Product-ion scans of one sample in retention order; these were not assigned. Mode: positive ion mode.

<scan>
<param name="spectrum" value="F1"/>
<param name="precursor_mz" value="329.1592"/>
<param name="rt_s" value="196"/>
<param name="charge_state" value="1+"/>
<Mz>74.0582 107.0465 109.1014 111.0057 121.0609 131.0505 178.0964 187.1098 201.1288 213.1250 227.1393 237.1453</Mz>
<intensity>16.6 12.9 32.8 39.6 16.8 23.4 15.7 100.0 16.3 19.1 65.8 5.7</intensity>
</scan>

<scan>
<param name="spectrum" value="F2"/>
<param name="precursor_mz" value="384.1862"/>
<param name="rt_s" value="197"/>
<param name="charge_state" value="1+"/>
<Mz>117.0914 169.0486 175.1139 272.0674 384.1847</Mz>
<intensity>17.6 23.9 100.0 12.9 34.7</intensity>
</scan>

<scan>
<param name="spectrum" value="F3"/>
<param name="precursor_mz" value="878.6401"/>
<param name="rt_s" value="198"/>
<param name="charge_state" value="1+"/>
<Mz>141.0860 530.3483 840.4818 861.6118 878.6385</Mz>
<intensity>45.6 7.4 6.5 4.1 100.0</intensity>
</scan>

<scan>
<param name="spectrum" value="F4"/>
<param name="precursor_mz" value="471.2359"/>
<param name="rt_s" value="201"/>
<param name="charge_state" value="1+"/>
<Mz>81.0674 95.0468 109.0977 112.8932 175.1138 231.0939 335.2898 391.3400 471.2362</Mz>
<intensity>12.5 15.3 26.0 17.0 2.3 14.7 6.1 8.9 100.0</intensity>
</scan>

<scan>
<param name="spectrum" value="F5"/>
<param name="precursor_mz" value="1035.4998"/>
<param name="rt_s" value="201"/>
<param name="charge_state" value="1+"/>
<Mz>73.0655 74.0681 107.0513 121.0503 135.0798 145.0900 191.1023 209.1152 227.0828 419.2223 457.2406 511.2210 565.3258 742.3798 795.3557</Mz>
<intensity>17.5 13.4 23.9 24.7 24.2 8.3 16.4 19.0 100.0 18.9 15.1 18.9 12.2 6.2 13.1</intensity>
</scan>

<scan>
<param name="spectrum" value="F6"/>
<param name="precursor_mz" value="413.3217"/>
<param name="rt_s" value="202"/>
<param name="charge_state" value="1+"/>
<Mz>89.0572 271.1740 350.3046 377.1870 413.3188</Mz>
<intensity>29.4 5.8 11.6 5.2 100.0</intensity>
</scan>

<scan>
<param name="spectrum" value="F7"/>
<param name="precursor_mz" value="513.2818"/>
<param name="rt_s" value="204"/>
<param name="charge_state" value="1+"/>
<Mz>89.0610 286.1549 327.2007 328.2059 513.2820</Mz>
<intensity>18.6 7.1 22.9 20.5 100.0</intensity>
</scan>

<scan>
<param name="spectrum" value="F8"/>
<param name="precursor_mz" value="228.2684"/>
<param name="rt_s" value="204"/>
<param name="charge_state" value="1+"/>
<Mz>60.0786 64.9754 80.0473 108.0777 228.2690</Mz>
<intensity>100.0 18.1 61.4 24.0 25.6</intensity>
</scan>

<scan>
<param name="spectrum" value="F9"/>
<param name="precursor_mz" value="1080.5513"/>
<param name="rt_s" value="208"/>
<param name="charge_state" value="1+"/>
<Mz>123.9383 567.3165 916.2559 1080.5612</Mz>
<intensity>41.5 100.0 82.5 30.8</intensity>
</scan>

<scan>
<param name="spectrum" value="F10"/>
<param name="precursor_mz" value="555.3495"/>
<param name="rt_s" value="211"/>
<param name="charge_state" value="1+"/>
<Mz>89.0579 103.0103 128.9552 137.0535 248.1681 282.2051 462.9537 473.3426</Mz>
<intensity>29.5 15.8 4.4 6.3 100.0 6.4 6.2 10.8</intensity>
</scan>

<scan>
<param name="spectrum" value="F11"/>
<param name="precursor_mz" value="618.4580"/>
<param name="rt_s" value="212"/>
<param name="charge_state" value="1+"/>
<Mz>71.0821 87.0427 109.0984 133.0820 227.1241 263.1199 270.3114 372.1433 618.4590</Mz>
<intensity>100.0 33.6 48.4 19.3 43.7 29.1 32.6 18.9 8.6</intensity>
</scan>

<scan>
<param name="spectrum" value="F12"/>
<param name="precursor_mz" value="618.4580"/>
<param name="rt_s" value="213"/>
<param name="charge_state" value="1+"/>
<Mz>87.0409 91.0528 116.9885 131.0664 175.0929 324.2879 355.2278 373.2195 379.2120 618.4563</Mz>
<intensity>17.4 12.7 16.5 34.1 10.4 16.5 4.3 10.8 5.1 100.0</intensity>
</scan>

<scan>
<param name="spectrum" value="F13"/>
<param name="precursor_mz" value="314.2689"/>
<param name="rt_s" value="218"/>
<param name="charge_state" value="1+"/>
<Mz>90.0554 132.1001 165.0881 272.2209 296.2967 296.3343</Mz>
<intensity>100.0 33.7 72.8 12.6 36.6 71.6</intensity>
</scan>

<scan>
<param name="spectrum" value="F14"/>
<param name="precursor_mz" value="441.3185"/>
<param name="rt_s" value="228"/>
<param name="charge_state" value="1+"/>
<Mz>133.0875 295.9088 311.1423 424.3281 441.3183</Mz>
<intensity>12.3 5.6 13.9 14.0 100.0</intensity>
</scan>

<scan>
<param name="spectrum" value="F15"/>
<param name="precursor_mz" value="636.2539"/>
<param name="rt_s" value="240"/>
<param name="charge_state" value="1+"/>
<Mz>83.0871 100.1120 259.1304 556.4373</Mz>
<intensity>11.2 100.0 10.4 19.7</intensity>
</scan>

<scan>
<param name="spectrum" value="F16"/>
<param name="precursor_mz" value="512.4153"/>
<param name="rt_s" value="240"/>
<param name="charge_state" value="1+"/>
<Mz>158.9421 221.1407 327.1932 349.1631 495.3867</Mz>
<intensity>51.1 30.7 33.9 27.0 100.0</intensity>
</scan>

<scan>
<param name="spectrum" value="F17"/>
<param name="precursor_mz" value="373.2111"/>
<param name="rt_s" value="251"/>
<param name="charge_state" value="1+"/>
<Mz>73.0438 100.1104 259.0605 267.1184 355.7790 373.2108</Mz>
<intensity>13.6 14.0 3.1 11.4 3.8 100.0</intensity>
</scan>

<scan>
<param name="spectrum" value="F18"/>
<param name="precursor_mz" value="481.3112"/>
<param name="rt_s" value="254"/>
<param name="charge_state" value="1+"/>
<Mz>60.0619 73.0652 89.0585 133.0868 223.1301 225.0182 233.1144 268.9960 310.3112 315.2925 341.3066 440.2159</Mz>
<intensity>6.8 18.0 15.8 5.9 8.0 8.9 7.8 12.4 10.5 10.2 100.0 11.3</intensity>
</scan>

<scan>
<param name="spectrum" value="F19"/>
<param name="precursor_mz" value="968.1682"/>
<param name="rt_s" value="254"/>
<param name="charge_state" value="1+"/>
<Mz>87.0421 171.1013 371.2339 439.1544 442.2711 565.3180 883.2893 959.6597 968.1605</Mz>
<intensity>6.7 12.9 4.0 7.7 12.2 15.6 4.6 11.8 100.0</intensity>
</scan>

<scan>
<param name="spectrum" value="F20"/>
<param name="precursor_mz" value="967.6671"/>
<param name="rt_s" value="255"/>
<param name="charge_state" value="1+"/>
<Mz>117.0958 526.2866 697.9254 774.5484 932.5929 959.6574 967.6650</Mz>
<intensity>11.4 26.3 11.4 10.9 5.9 16.6 100.0</intensity>
</scan>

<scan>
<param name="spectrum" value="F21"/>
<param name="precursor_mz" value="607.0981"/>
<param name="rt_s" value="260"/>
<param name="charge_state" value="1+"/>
<Mz>89.0584 91.0557 131.0718 177.1112 199.1268 208.1395 221.1003 221.1364 221.2743 223.1551 270.8421 282.1922 295.6814 296.1300 341.3666 342.3499 353.2106 511.6541 545.2559 553.3216 577.8723 602.3953 607.0969</Mz>
<intensity>22.9 18.3 24.5 58.8 31.0 14.1 29.1 100.0 11.5 17.3 35.3 25.1 28.5 34.8 18.3 8.1 14.2 13.1 12.6 28.5 13.1 9.6 21.3</intensity>
</scan>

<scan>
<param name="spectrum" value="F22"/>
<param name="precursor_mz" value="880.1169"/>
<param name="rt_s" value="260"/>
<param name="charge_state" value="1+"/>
<Mz>73.0631 81.0684 87.0412 89.0579 95.0458 111.1145 131.0677 133.0856 159.0988 160.1627 177.1115 181.0871 221.1335 253.2800 256.1560 281.1702 341.3426 385.3647 398.2493 476.7282 684.5511 694.5558 816.6205 871.5924 880.1216</Mz>
<intensity>24.7 10.5 8.3 100.0 7.2 15.4 20.0 54.3 14.6 5.5 9.7 5.9 28.9 10.1 16.8 9.8 19.2 24.3 8.5 6.9 4.4 9.1 9.3 13.9 29.4</intensity>
</scan>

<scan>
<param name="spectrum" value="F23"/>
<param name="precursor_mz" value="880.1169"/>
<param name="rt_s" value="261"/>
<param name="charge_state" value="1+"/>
<Mz>70.0717 83.0822 85.0971 89.0576 131.0666 177.1125 267.1744 326.2128 409.3134 543.3273 567.2308 590.3486 651.5187 705.4151 730.5200 783.0466 849.0753 858.6512 871.0898 871.3564 871.6002 871.8597 880.1165</Mz>
<intensity>4.0 2.7 7.3 19.0 8.2 8.4 3.1 3.8 4.4 9.1 1.9 15.6 6.2 3.3 2.0 7.3 5.0 2.8 2.7 1.9 14.2 3.8 100.0</intensity>
</scan>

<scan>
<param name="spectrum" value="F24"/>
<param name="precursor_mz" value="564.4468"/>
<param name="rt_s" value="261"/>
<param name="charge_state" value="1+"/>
<Mz>83.0847 133.0822 177.1104 309.2778 310.2802 347.2572 419.2754 482.2627</Mz>
<intensity>44.6 11.2 37.7 100.0 7.8 12.9 9.8 10.2</intensity>
</scan>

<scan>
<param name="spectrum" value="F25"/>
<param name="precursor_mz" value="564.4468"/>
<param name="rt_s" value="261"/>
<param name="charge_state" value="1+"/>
<Mz>73.0256 89.0587 133.0842 221.1324 273.0841 285.1324 309.2803 314.3386 338.3167 353.1296 359.1778 383.2744 387.3769 406.7505 529.3856 547.4237 548.4227 564.4494</Mz>
<intensity>14.8 18.6 18.6 17.8 18.3 36.1 100.0 15.5 19.0 18.8 11.9 18.3 6.1 7.2 12.8 19.1 23.8 12.9</intensity>
</scan>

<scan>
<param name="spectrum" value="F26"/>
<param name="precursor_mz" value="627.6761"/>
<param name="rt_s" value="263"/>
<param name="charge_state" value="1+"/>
<Mz>314.3417 325.2166 627.6783</Mz>
<intensity>100.0 18.8 34.2</intensity>
</scan>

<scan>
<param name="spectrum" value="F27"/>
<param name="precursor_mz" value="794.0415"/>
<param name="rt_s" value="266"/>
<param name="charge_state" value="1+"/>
<Mz>118.0929 131.1065 220.1596 249.2088 267.1787 378.1855 757.0176 785.0523 794.0386</Mz>
<intensity>13.3 14.6 15.6 29.2 12.7 10.3 12.3 15.3 100.0</intensity>
</scan>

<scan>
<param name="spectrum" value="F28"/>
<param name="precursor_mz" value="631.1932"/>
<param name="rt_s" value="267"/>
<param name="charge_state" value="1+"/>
<Mz>73.0458 100.1116 148.0645 209.0266 223.0662 224.0626 225.0605 226.0603 243.2075 266.9958 267.9977 268.9943 269.9944 281.0507 282.0533 283.0469 284.0489 297.0823 298.0833 324.9831 341.0139 342.0213 343.0128 344.0158 355.0738 356.0696 357.0686 358.0683 359.0603 372.1027 373.0969 374.1019 430.0895 431.0854 448.1179 631.1902</Mz>
<intensity>76.6 10.4 8.1 8.9 36.1 7.3 32.5 21.9 7.8 9.7 17.6 28.0 6.7 7.6 18.4 15.8 15.2 13.9 10.5 7.2 7.6 12.8 32.1 12.1 36.7 74.4 92.8 100.0 13.5 27.9 15.6 27.4 9.6 11.9 11.5 7.3</intensity>
</scan>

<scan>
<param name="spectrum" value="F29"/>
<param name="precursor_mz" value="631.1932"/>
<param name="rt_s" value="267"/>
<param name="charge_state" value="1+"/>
<Mz>149.0588 223.0629 224.0645 225.0635 226.0604 266.9977 284.0442 285.0577 297.0809 298.0862 341.0139 344.0176 355.0657 356.0709 357.0681 358.0666 371.1017 372.1006 373.0994 374.1008 375.0954 391.1024 431.0845 432.0859 433.0840 438.0421 445.1227 446.1244 446.5248 447.1238 448.1248 449.1053 485.2923 596.1422</Mz>
<intensity>8.7 32.8 23.3 31.7 26.8 9.5 5.2 5.1 5.4 11.3 4.3 4.5 13.9 55.9 67.2 37.8 43.2 74.9 100.0 96.5 19.9 4.7 13.7 10.2 6.7 4.7 6.5 12.1 5.4 17.4 32.5 6.1 4.7 14.0</intensity>
</scan>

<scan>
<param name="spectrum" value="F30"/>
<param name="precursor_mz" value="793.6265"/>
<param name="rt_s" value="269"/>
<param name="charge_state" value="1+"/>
<Mz>81.0192 89.0600 105.0667 133.0835 137.0798 164.1021 168.1062 220.1684 221.1747 222.1658 222.1872 250.1781 266.1727 267.1709 362.3015 438.4132 596.1082</Mz>
<intensity>65.3 72.5 4.9 40.6 4.5 14.6 7.6 14.3 100.0 39.5 22.9 35.4 27.1 11.9 7.4 9.3 14.9</intensity>
</scan>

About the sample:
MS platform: 6560 Q-TOF LC/MS
Study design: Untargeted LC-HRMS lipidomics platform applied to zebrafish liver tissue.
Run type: pooled QC
Study: Lipidomics of zebrafish liver tissues
